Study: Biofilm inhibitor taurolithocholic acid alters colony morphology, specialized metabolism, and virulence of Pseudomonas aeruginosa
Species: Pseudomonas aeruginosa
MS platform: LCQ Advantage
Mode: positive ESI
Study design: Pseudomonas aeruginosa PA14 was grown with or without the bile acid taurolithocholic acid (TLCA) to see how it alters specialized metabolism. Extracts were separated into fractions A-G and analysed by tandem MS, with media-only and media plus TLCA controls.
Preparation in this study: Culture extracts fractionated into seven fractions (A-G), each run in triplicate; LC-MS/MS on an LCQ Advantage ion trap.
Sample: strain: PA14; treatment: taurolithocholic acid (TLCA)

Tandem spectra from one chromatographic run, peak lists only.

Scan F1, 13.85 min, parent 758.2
265.2 (11%)
274.9 (30%)
282.5 (10%)
297.9 (20%)
302.2 (6%)
328.1 (38%)
344.0 (43%)
358.7 (44%)
387.1 (26%)
475.9 (49%)
518.0 (9%)
556.1 (8%)
585.0 (25%)
587.8 (100%)
616.3 (44%)
626.3 (21%)
629.1 (10%)
642.9 (24%)
663.8 (94%)
672.8 (21%)
740.1 (18%)

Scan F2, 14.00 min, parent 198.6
98.9 (77%)
106.8 (38%)
111.1 (7%)
113.6 (40%)
120.9 (55%)
123.0 (13%)
137.9 (10%)
152.7 (27%)
153.8 (35%)
163.0 (100%)
165.8 (48%)
166.7 (68%)
170.7 (31%)
179.3 (69%)
180.0 (16%)
180.9 (66%)
181.9 (37%)
182.6 (13%)
183.6 (48%)
184.4 (25%)
188.5 (38%)
198.7 (41%)

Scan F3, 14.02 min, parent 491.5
228.7 (20%)
264.2 (61%)
266.8 (60%)
280.6 (19%)
284.1 (20%)
294.2 (23%)
311.7 (19%)
334.0 (51%)
345.0 (26%)
352.5 (31%)
367.9 (12%)
384.8 (31%)
397.5 (17%)
411.2 (10%)
415.2 (53%)
435.0 (100%)
444.8 (69%)
462.6 (51%)
463.9 (20%)
473.8 (11%)
478.0 (30%)

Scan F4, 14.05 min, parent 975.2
484.9 (8%)
485.7 (4%)
503.0 (5%)
509.1 (9%)
600.1 (13%)
650.0 (40%)
831.9 (6%)
860.2 (100%)
959.5 (6%)

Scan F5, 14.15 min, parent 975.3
326.1 (5%)
457.4 (5%)
503.0 (7%)
600.2 (7%)
604.5 (6%)
622.1 (32%)
623.4 (4%)
632.2 (15%)
650.1 (76%)
698.9 (5%)
826.1 (5%)
828.2 (13%)
859.6 (8%)
860.3 (100%)
861.5 (5%)

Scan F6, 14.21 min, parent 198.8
69.0 (6%)
71.1 (13%)
97.0 (10%)
101.7 (4%)
110.2 (6%)
152.7 (13%)
162.8 (7%)
166.6 (100%)
171.5 (10%)
179.2 (4%)
180.8 (26%)
181.8 (11%)
184.5 (15%)
188.7 (8%)

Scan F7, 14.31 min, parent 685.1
311.3 (8%)
328.2 (7%)
354.8 (4%)
355.6 (4%)
357.4 (5%)
359.6 (5%)
409.0 (7%)
428.8 (11%)
429.6 (11%)
438.8 (13%)
443.1 (4%)
455.1 (5%)
457.3 (12%)
470.9 (21%)
525.1 (4%)
542.2 (10%)
552.1 (8%)
554.5 (6%)
561.4 (5%)
570.1 (100%)
672.8 (4%)
675.1 (18%)

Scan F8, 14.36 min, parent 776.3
217.9 (29%)
344.3 (13%)
404.0 (14%)
431.9 (42%)
449.9 (18%)
463.3 (62%)
517.1 (80%)
541.0 (13%)
584.0 (29%)
589.0 (42%)
601.4 (100%)
607.0 (13%)
612.3 (7%)
643.1 (44%)
653.3 (20%)
661.2 (15%)
691.0 (57%)
732.6 (23%)
743.2 (37%)
747.1 (9%)
757.7 (48%)

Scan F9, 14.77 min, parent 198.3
72.5 (20%)
78.9 (25%)
122.9 (25%)
125.6 (15%)
146.4 (18%)
163.0 (22%)
165.5 (100%)
167.7 (29%)
171.0 (15%)
179.7 (20%)
180.8 (28%)
183.1 (44%)

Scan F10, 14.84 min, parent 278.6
86.6 (4%)
100.8 (4%)
109.0 (6%)
148.9 (100%)
204.0 (29%)
204.7 (75%)
234.9 (8%)
238.3 (11%)
245.7 (5%)
250.8 (17%)
259.8 (14%)
260.7 (33%)

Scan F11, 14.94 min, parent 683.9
268.9 (56%)
284.8 (14%)
354.9 (15%)
356.3 (28%)
358.5 (17%)
359.4 (33%)
371.9 (14%)
372.6 (34%)
389.9 (45%)
423.9 (37%)
428.7 (100%)
446.6 (9%)
502.8 (18%)
522.9 (35%)
570.1 (9%)
629.7 (32%)
665.2 (29%)
666.1 (14%)
674.6 (34%)
678.3 (28%)

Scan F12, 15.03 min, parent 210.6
105.8 (6%)
122.9 (5%)
127.0 (5%)
134.5 (8%)
148.9 (100%)
154.7 (5%)
164.1 (10%)
169.1 (6%)
177.6 (20%)
182.5 (8%)
192.6 (48%)
202.6 (7%)
210.9 (6%)

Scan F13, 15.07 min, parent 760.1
239.2 (14%)
264.9 (23%)
282.1 (36%)
298.7 (30%)
299.8 (41%)
358.9 (100%)
359.6 (50%)
376.2 (60%)
405.0 (8%)
414.9 (6%)
416.8 (9%)
417.5 (10%)
430.6 (19%)
457.0 (10%)
486.1 (9%)
504.3 (16%)
505.1 (31%)
549.0 (8%)
549.8 (27%)
563.7 (8%)
645.1 (23%)
683.1 (29%)
711.9 (6%)
740.9 (13%)
742.5 (46%)
743.8 (29%)

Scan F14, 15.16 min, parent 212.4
84.8 (13%)
94.8 (4%)
112.8 (18%)
149.5 (27%)
150.2 (31%)
153.9 (25%)
166.8 (11%)
176.8 (9%)
180.9 (27%)
193.7 (12%)
194.9 (100%)
201.8 (13%)

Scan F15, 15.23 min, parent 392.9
112.5 (6%)
149.0 (100%)
150.0 (29%)
166.7 (66%)
167.7 (12%)
261.7 (4%)
279.1 (16%)
279.9 (46%)
296.5 (5%)
322.5 (13%)
323.1 (4%)
347.0 (6%)
374.1 (17%)

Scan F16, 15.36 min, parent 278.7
131.8 (8%)
149.0 (68%)
163.0 (13%)
166.8 (13%)
202.6 (7%)
204.7 (100%)
234.5 (8%)
251.7 (22%)
260.8 (24%)
264.5 (26%)
266.7 (18%)
267.4 (32%)

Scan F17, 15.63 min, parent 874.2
275.1 (4%)
317.0 (5%)
373.9 (7%)
384.8 (4%)
401.8 (12%)
485.0 (8%)
520.9 (10%)
549.0 (49%)
588.1 (10%)
600.2 (35%)
611.9 (40%)
727.2 (5%)
731.0 (12%)
759.2 (100%)
807.5 (8%)
853.1 (6%)

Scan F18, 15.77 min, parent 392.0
149.0 (100%)
150.0 (8%)
166.8 (49%)
167.8 (4%)
180.6 (5%)
260.6 (10%)
278.7 (52%)
279.9 (6%)

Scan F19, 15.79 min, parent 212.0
70.1 (7%)
94.8 (15%)
108.6 (7%)
118.7 (11%)
122.9 (11%)
125.1 (8%)
132.6 (5%)
140.8 (14%)
141.9 (5%)
149.0 (100%)
149.8 (50%)
151.2 (14%)
167.0 (12%)
176.4 (22%)
179.1 (6%)
180.0 (6%)
192.8 (47%)
194.9 (36%)

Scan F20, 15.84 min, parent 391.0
149.1 (100%)
163.0 (4%)
166.8 (59%)
260.3 (14%)
278.7 (74%)
311.0 (4%)

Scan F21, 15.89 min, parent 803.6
334.0 (20%)
376.2 (10%)
413.0 (25%)
427.9 (37%)
509.0 (7%)
516.2 (15%)
544.4 (14%)
560.4 (49%)
582.6 (29%)
599.9 (6%)
615.0 (23%)
678.7 (9%)
729.2 (5%)
736.0 (32%)
756.9 (43%)
780.1 (100%)
784.4 (40%)
787.5 (5%)

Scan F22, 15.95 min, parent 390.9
112.7 (6%)
149.1 (100%)
166.8 (49%)
260.5 (15%)
278.7 (62%)

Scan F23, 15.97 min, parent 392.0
112.5 (6%)
120.7 (5%)
149.0 (100%)
150.1 (11%)
166.8 (78%)
167.8 (5%)
189.7 (5%)
260.5 (11%)
278.8 (73%)
279.7 (9%)

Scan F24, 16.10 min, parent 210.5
96.4 (4%)
149.0 (100%)
154.6 (6%)
164.9 (10%)
174.6 (9%)
177.9 (21%)
182.9 (7%)
192.8 (26%)
193.8 (10%)
196.9 (4%)

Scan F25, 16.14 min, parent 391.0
149.0 (100%)
166.7 (61%)
249.0 (4%)
259.8 (7%)
260.7 (20%)
278.7 (68%)
375.7 (4%)

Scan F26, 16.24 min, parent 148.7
72.7 (6%)
102.5 (4%)
116.6 (100%)
121.0 (11%)
130.9 (6%)
134.6 (52%)
148.5 (15%)

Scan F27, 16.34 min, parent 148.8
105.2 (4%)
116.2 (20%)
116.8 (100%)
131.0 (6%)
134.6 (56%)
148.6 (10%)

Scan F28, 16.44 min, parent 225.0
207.0 (100%)
224.9 (26%)

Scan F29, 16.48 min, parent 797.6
264.0 (16%)
355.1 (20%)
567.4 (14%)
609.0 (100%)
667.3 (17%)
717.2 (10%)
734.2 (28%)
738.6 (11%)
739.9 (23%)
752.7 (6%)
761.2 (20%)

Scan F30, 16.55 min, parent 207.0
179.1 (100%)
180.1 (5%)
207.0 (20%)

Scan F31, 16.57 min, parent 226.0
207.0 (100%)
208.0 (12%)

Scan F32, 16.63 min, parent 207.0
179.1 (100%)
180.0 (7%)
197.1 (4%)
207.0 (24%)

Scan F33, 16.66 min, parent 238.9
115.5 (6%)
138.7 (5%)
162.7 (100%)
182.9 (10%)
193.7 (4%)
221.4 (9%)
224.6 (12%)
225.3 (17%)
230.6 (7%)
237.2 (5%)
239.1 (6%)

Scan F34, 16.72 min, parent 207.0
179.1 (100%)
180.0 (10%)
197.0 (5%)
207.1 (20%)

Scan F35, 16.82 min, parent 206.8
179.0 (100%)
192.6 (6%)
197.1 (7%)
207.0 (15%)

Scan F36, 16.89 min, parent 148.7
84.8 (11%)
116.6 (100%)
120.6 (5%)
130.7 (12%)
134.5 (65%)
148.6 (6%)

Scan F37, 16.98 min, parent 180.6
98.2 (4%)
135.0 (12%)
148.4 (5%)
162.7 (100%)
163.8 (12%)

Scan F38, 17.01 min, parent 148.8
102.6 (6%)
107.1 (5%)
114.0 (10%)
116.7 (100%)
119.7 (5%)
130.7 (13%)
133.9 (16%)
134.7 (51%)

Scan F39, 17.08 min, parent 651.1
408.1 (10%)
422.8 (8%)
440.0 (100%)
502.9 (6%)
507.9 (11%)
508.9 (5%)
541.0 (7%)
561.0 (9%)
580.2 (10%)

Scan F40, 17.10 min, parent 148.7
72.6 (6%)
90.2 (4%)
105.0 (5%)
116.7 (100%)
129.8 (6%)
130.7 (5%)
134.5 (49%)
148.5 (16%)
